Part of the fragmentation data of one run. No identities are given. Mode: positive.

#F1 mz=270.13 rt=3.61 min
[176.1431 47] [184.0524 10] [212.0831 53] [252.1145 100] [270.1262 20]

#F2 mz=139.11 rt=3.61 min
[113.9640 8] [115.9702 100] [116.9660 16] [121.0285 25] [121.1016 9] [139.1116 28]

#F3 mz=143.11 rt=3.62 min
[101.0713 3] [101.9502 11] [102.0133 13] [107.0859 3] [119.9612 3] [120.0238 100] [125.0962 10] [143.1064 18]

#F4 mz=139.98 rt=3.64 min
[116.9663 100] [139.9820 80]

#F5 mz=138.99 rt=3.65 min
[113.9639 7] [115.9702 100] [121.0286 24] [121.1013 13]

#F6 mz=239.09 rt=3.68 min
[105.0338 8] [163.0760 9] [192.9482 17] [198.2369 5] [200.9193 6] [215.9644 6] [239.0889 100]

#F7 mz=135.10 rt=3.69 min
[105.0701 5] [107.0493 16] [107.0858 100]

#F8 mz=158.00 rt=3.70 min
[102.0916 17] [106.9922 77] [125.0026 100]

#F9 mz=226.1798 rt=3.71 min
[107.0856 19] [121.1012 25] [124.1118 9] [125.0961 9] [163.1479 55] [173.1319 11] [180.1745 100] [181.1585 20] [198.1851 11] [226.1798 98]

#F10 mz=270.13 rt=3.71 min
[176.1434 46] [184.0524 12] [194.0726 10] [212.0835 65] [252.1146 100]

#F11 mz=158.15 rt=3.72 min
[102.0917 19] [106.9922 73] [125.0026 100] [139.9821 3] [158.1538 80]

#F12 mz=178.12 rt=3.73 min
[102.9742 1] [119.0491 26] [150.0265 2] [154.9413 3] [154.9692 7] [172.9526 11] [175.9356 1] [178.1223 100]

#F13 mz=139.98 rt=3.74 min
[116.9663 100] [139.9820 75]

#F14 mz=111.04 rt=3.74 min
[105.9232 98] [107.2153 100]

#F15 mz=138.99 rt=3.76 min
[113.9639 4] [115.9701 100] [116.9720 4] [121.0285 25] [121.1014 9]

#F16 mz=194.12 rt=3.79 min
[118.9544 2] [135.0439 35] [136.1121 6] [141.9703 11] [142.9783 8] [147.9569 2] [153.1263 1] [156.9574 2] [170.9729 24] [194.1173 100]

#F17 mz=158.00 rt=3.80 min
[102.0916 15] [106.9922 74] [125.0025 100]

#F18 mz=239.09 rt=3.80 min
[105.0339 7] [163.0753 4] [192.9480 15] [200.9185 4] [215.9639 6] [218.9276 5] [239.0887 100]

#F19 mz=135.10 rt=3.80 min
[105.0702 5] [107.0496 16] [107.0858 100] [109.0648 4]

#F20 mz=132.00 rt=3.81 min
[113.9638 24] [115.9642 4] [122.0193 100] [132.0035 3]

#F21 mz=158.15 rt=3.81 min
[102.0917 23] [106.9922 75] [125.0026 97] [158.1538 100]

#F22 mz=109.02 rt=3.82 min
[107.0494 100]

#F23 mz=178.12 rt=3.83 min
[119.0493 29] [150.0262 3] [154.9411 4] [154.9689 3] [172.9514 13] [178.1223 100]

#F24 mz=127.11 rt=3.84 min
[102.9707 25] [109.0651 52] [109.1014 100] [127.1117 33]

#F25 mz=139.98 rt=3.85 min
[116.9663 100] [139.9820 67]

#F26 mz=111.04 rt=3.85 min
[111.0444 48] [111.0807 100] [111.0919 22]

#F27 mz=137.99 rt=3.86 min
[114.9711 100] [116.9663 6] [137.9867 57]

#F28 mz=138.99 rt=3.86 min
[113.9639 11] [115.9702 100] [116.9721 3] [121.0285 34] [121.1013 11]

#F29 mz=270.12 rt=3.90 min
[176.1432 45] [184.0522 11] [194.0726 7] [212.0833 65] [252.1146 100]

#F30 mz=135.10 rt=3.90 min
[105.0701 16] [107.0494 21] [107.0858 100] [109.0648 4]

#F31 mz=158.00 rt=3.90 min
[102.0916 27] [106.9921 80] [125.0025 100]

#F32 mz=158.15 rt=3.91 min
[102.0916 23] [106.9922 56] [125.0025 71] [139.9818 2] [158.1538 100]

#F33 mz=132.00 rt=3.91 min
[104.0089 4] [113.9637 27] [115.9642 10] [122.0193 100]

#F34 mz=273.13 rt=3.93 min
[176.1430 7] [177.1466 35] [186.0497 3] [187.0526 9] [197.0741 6] [214.0802 9] [215.0836 41] [255.1149 100]

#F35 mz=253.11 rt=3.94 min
[133.0652 7] [161.0955 7] [175.0755 19] [189.0908 26] [197.1168 6] [199.0754 47] [207.0650 34] [207.1001 28] [217.0858 100] [235.0961 66]

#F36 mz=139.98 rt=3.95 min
[116.9662 100] [139.9820 73]

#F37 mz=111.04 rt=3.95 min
[101.2177 100]

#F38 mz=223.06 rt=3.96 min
[149.0231 100] [176.9801 53] [177.0547 7] [181.9862 5] [194.9903 12] [199.9962 64] [207.0312 10] [223.0619 41]

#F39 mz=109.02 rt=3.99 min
[100.8304 100]

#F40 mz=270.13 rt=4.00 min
[176.1432 47] [184.0523 9] [194.0719 7] [212.0835 56] [252.1145 100]

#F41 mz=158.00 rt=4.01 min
[102.0918 26] [106.9922 69] [125.0026 100]

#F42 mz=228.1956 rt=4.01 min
[109.1014 93] [111.0806 14] [119.0858 28] [133.1013 28] [137.0959 16] [147.1166 17] [149.1325 11] [151.1479 15] [175.1480 100] [193.1588 31]

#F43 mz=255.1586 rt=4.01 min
[109.1014 14] [125.0963 4] [137.0961 7] [139.0752 12] [149.1325 9] [151.1479 9] [167.1430 8] [191.1429 6] [193.1581 5] [195.1378 100]

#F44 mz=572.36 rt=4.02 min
[102.0679 33] [124.0810 7] [133.0860 100] [146.0931 9] [147.8193 6] [177.1116 30] [212.0473 5] [262.7775 6] [387.2657 7] [474.8441 6]

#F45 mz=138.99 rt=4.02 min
[113.9639 15] [115.9702 100] [121.0285 44] [121.1010 15]

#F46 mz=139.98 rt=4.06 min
[116.9663 100] [139.9820 73]

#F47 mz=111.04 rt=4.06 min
[111.0440 45] [111.0561 8] [111.0807 100] [111.0920 24]

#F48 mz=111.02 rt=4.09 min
[111.0442 55] [111.0806 100]

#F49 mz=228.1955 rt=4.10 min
[107.0856 10] [109.1013 100] [111.0806 12] [119.0856 25] [123.1167 10] [133.1011 37] [137.0959 21] [147.1167 21] [175.1480 93] [193.1579 46]

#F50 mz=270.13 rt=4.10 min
[176.1431 47] [184.0520 14] [212.0833 59] [252.1146 100]

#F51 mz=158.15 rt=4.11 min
[102.0915 24] [106.9922 54] [125.0026 83] [139.9818 4] [158.1537 100]

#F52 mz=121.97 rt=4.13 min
[116.9663 100]

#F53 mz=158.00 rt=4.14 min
[102.0916 24] [106.9922 83] [125.0026 100] [158.0030 3]

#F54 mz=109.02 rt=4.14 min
[101.0133 100]

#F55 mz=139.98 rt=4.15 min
[116.9663 100] [139.9820 70]

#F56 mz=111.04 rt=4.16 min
[111.0440 50] [111.0551 7] [111.0807 100] [111.0917 24]

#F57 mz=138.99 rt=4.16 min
[113.9640 20] [115.9701 100] [116.0011 3] [116.9723 10] [121.0285 44] [121.1011 17]

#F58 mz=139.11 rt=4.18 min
[113.9640 20] [115.9703 100] [116.0016 4] [116.9663 13] [121.0286 42] [121.1016 11] [139.1118 48]

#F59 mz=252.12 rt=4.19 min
[196.0602 53] [200.9182 10] [218.9287 6] [224.0914 100] [228.9135 10] [252.1224 69]

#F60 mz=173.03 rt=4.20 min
[122.0194 51] [131.9297 14] [132.0034 31] [149.9398 26] [150.0141 100]

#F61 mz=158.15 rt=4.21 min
[102.0916 26] [106.9922 48] [125.0026 68] [158.1537 100]

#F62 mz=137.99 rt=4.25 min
[114.9711 100] [116.9664 4] [137.9867 72]

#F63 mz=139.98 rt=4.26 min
[116.9662 100] [139.9820 69]

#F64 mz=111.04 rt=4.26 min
[111.0444 29] [111.0806 100] [111.0923 27]

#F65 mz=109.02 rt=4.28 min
[107.0860 100]

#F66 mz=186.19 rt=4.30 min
[116.1062 88] [123.8294 72] [144.9914 100]

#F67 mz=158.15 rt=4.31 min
[102.0916 21] [106.9923 43] [111.9683 3] [116.9674 2] [125.0026 59] [158.1537 100]

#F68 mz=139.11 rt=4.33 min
[113.9640 19] [114.9712 4] [115.9704 100] [116.9661 15] [116.9729 14] [121.0286 55] [121.0395 7] [121.1012 19] [139.1117 77]

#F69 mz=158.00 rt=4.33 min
[102.0917 34] [106.9922 74] [111.9685 5] [125.0026 100] [158.0025 3]

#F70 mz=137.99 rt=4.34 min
[114.9710 100] [137.9868 67]

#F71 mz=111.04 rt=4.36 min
[111.0443 51] [111.0807 100] [111.0920 15]

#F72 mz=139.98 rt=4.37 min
[111.9687 4] [116.9662 100] [139.9820 70]

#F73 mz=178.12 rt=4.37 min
[105.1234 2] [112.8980 2] [119.0493 31] [136.9309 2] [150.0269 3] [154.9405 2] [154.9693 6] [172.9521 11] [178.1225 100]

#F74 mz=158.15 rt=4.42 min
[102.0916 24] [106.9922 48] [111.9694 2] [125.0025 63] [158.1538 100]

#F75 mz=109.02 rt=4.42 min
[107.0485 100]

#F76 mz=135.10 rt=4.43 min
[105.0701 7] [107.0495 15] [107.0858 100]

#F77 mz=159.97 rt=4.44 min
[113.9639 100] [131.9742 23] [141.9585 11] [159.9684 4]

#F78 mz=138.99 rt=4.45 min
[111.0808 4] [113.9639 38] [115.9702 100] [116.9722 18] [121.0285 49] [121.1013 17] [131.9738 6]

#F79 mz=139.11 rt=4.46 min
[111.0809 5] [113.9641 30] [115.9702 100] [116.9653 6] [116.9725 9] [121.0285 58] [121.1013 20] [131.9742 7] [139.1117 68]

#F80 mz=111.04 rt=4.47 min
[111.0442 48] [111.0807 100] [111.0916 17]

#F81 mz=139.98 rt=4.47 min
[111.9686 4] [116.9662 100] [139.9820 70]

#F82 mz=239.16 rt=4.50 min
[105.0341 13] [128.8241 11] [150.9606 9] [192.9479 16] [215.9628 11] [239.1605 100]

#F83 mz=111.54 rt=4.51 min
[111.0446 13] [111.0551 14] [111.0806 100] [111.0920 17] [111.9686 19]

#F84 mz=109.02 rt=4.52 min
[107.0854 100]

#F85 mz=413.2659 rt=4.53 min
[189.0157 24] [196.1091 5] [301.1406 57] [333.1487 5] [413.2653 100]

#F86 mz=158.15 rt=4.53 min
[102.0917 26] [106.9923 44] [111.9684 4] [125.0026 61] [158.1538 100]

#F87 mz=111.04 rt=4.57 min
[111.0443 54] [111.0808 100] [111.0918 35]

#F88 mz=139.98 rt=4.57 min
[111.9685 4] [116.9661 100] [139.9820 66]

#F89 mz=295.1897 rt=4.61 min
[101.0236 32] [133.1013 11] [139.1116 26] [165.0545 12] [175.1114 36] [179.1066 13] [193.1224 40] [203.1063 20] [221.1168 100] [239.1270 17]

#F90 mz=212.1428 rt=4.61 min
[108.3585 5] [120.0809 12] [140.7872 5] [181.1011 33] [212.1431 100]

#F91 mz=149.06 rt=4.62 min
[105.0335 17] [111.0441 5] [121.0285 100] [121.1017 6] [131.0494 6] [149.0596 64]

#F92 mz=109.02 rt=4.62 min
[109.0652 61] [109.0764 51] [109.1014 100]

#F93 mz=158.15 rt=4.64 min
[102.0916 22] [106.9921 31] [111.9684 3] [121.0285 8] [125.0027 46] [149.0597 3] [158.1537 100]

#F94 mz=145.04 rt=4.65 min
[103.9558 10] [104.0090 4] [121.9662 78] [122.0193 100]

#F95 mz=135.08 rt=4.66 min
[105.0701 6] [107.0495 15] [107.0858 100] [109.0646 4] [135.0804 27]

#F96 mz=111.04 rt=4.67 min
[111.0441 49] [111.0807 100] [111.0919 27]

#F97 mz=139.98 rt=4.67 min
[111.9687 5] [116.9661 100] [139.9819 62]

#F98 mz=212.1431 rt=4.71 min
[99.9996 5] [120.0810 13] [171.0984 6] [181.1012 34] [212.1431 100]

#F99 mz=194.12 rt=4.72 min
[109.9525 1] [111.9684 2] [118.9538 1] [135.0440 33] [136.1120 6] [141.9705 13] [142.9782 7] [153.1273 1] [170.9727 21] [194.1173 100]

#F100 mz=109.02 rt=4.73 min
[109.0650 45] [109.0764 50] [109.1013 100]

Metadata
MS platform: qExactive
This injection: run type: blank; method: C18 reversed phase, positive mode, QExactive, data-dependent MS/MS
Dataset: Fermentation Festival Samples GNPS
Tags: Fermentation
Repository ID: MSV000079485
